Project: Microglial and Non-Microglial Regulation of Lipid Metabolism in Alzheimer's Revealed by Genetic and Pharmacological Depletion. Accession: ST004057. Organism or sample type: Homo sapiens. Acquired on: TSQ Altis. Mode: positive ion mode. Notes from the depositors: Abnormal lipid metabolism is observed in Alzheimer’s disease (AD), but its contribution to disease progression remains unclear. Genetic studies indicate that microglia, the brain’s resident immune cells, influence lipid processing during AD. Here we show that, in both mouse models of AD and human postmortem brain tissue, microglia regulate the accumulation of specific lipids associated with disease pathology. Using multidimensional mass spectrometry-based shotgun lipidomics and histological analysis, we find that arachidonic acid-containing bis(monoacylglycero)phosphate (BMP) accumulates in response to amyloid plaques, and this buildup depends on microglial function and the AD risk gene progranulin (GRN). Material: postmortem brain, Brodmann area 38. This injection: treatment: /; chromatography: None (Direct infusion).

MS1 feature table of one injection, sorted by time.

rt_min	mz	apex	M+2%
0.06	674.4	5.4e5	-
0.07	842.1	2.8e5	-
0.09	784.4	3.1e5	-
0.09	623.8	1.7e5	-
0.11	679.0	4.7e5	-
0.11	580.9	2.5e5	-
0.11	593.9	2.3e5	-
0.14	763.9	3.1e5	-
0.14	645.1	3.1e5	-
0.19	653.4	1.6e6	-
